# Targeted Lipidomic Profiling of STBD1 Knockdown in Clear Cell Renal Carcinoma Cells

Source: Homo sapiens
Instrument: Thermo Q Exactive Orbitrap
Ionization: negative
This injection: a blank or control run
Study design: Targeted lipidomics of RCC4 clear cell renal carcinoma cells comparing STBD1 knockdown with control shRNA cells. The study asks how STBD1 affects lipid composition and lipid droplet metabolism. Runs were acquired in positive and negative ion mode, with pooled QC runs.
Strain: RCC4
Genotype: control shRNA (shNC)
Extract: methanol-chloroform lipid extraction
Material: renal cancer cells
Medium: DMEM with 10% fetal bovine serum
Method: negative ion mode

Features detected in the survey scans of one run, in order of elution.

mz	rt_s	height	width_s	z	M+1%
226.9665	827	1.1e4	25	-	-
808.8359	827	1.1e4	25	-	-
942.7175	829	4.1e4	26	-	-
708.6521	829	2.7e4	7	-	-
918.8070	829	1.3e4	52	-	-
233.9307	829	1.1e4	29	-	-
429.8604	831	1.2e4	51	-	-
872.7203	832	3.1e4	8	-	-
1006.7847	832	1.5e4	10	-	-
585.8314	832	1.4e4	34	-	-
766.7871	832	1.2e4	20	-	-
269.1397	832	1.2e4	25	-	-
531.8840	832	1.1e4	52	-	-
830.7613	832	1.1e4	15	-	-
230.9558	832	1.1e4	31	-	-
672.6080	834	7.8e4	8	1	57
682.6370	834	7.7e4	8	1	58
699.6267	834	3.8e4	7	-	-
772.6607	834	2.9e4	8	1	67
782.6887	834	2.9e4	7	-	-
205.8395	834	1.6e4	52	-	-
226.9625	834	1.4e4	49	-	-
891.6906	834	1.3e4	11	-	-
216.7806	834	1.2e4	29	-	-
675.4973	834	1.1e4	42	-	-
1010.7056	834	1.0e4	13	-	-
916.7022	835	6.1e4	21	1	57
490.8247	835	1.8e4	52	-	-
720.7942	835	1.1e4	51	-	-
221.0820	835	1.1e4	26	-	-
328.1691	835	1.1e4	23	-	-
854.6655	837	4.8e4	13	-	-
267.1970	839	2.2e4	18	-	-
666.5106	840	9.7e4	211	1	48
952.7081	840	7.1e4	8	-	-
362.9409	840	6.3e4	165	-	-
668.6127	840	5.6e4	10	1	43
203.0598	840	5.6e4	8	-	-
572.8529	840	4.6e4	235	-	-
202.9393	840	3.9e4	11	-	-
901.7102	840	3.4e4	11	-	-
634.8899	840	3.2e4	11	-	-
487.3224	840	3.1e4	18	-	-
594.8427	840	2.8e4	31	-	-
443.8659	840	2.6e4	52	-	-
438.8744	840	2.5e4	15	-	-
322.9047	840	2.3e4	102	-	-
511.8535	840	2.1e4	34	-	-
225.1495	840	2.0e4	13	-	-
222.8781	840	1.9e4	21	-	-
253.1447	840	1.8e4	10	-	-
928.8363	840	1.7e4	21	-	-
429.1518	840	1.5e4	24	-	-
646.8573	842	1.1e5	216	-	-
793.5528	842	1.1e5	6	1	43
773.4953	842	8.4e4	6	1	68
724.8734	842	7.4e4	222	-	-
964.6236	842	7.1e4	10	1	58
806.6196	842	6.9e4	6	-	-
678.6411	842	6.5e4	8	1	61
792.8611	842	5.2e4	95	-	-
1032.6112	842	5.2e4	8	1	66
733.6465	842	4.9e4	6	-	-
776.5436	842	4.0e4	8	-	-
595.8599	842	3.9e4	16	-	-
390.8915	842	3.8e4	8	-	-
537.9015	842	3.7e4	111	-	-
604.8725	842	3.7e4	52	-	-
211.1338	842	3.2e4	29	-	-
239.1288	842	2.9e4	10	-	-
255.1601	842	2.8e4	13	-	-
734.4981	842	2.6e4	60	-	-
746.6454	842	2.6e4	10	-	-
740.8475	842	2.4e4	13	-	-
663.8468	842	2.3e4	16	-	-
232.9148	842	2.3e4	15	-	-
253.1809	842	2.3e4	8	-	-
386.8624	842	2.2e4	20	-	-
532.8668	842	1.9e4	60	-	-
420.8978	842	1.9e4	15	-	-
340.9407	842	1.6e4	56	-	-
718.8564	844	5.1e4	188	-	-
774.8015	844	4.0e4	10	-	-
756.6725	844	3.6e4	8	-	-
315.2543	844	3.6e4	11	-	-
248.9862	844	3.3e4	73	-	-
648.4699	844	3.3e4	152	-	-
886.6073	844	2.7e4	10	-	-
922.8209	844	2.2e4	18	-	-
281.2123	844	2.2e4	13	-	-
1265.9823	844	2.2e4	13	-	-
674.4867	844	2.0e4	15	-	-
225.1131	844	1.8e4	28	-	-
352.9116	844	1.8e4	24	-	-
219.0873	844	1.6e4	86	-	-
375.9104	844	1.6e4	13	-	-
214.1447	844	1.5e4	16	-	-
714.8446	845	5.9e4	251	-	-
860.8487	845	2.5e4	130	-	-
721.6561	848	1.8e4	7	-	-
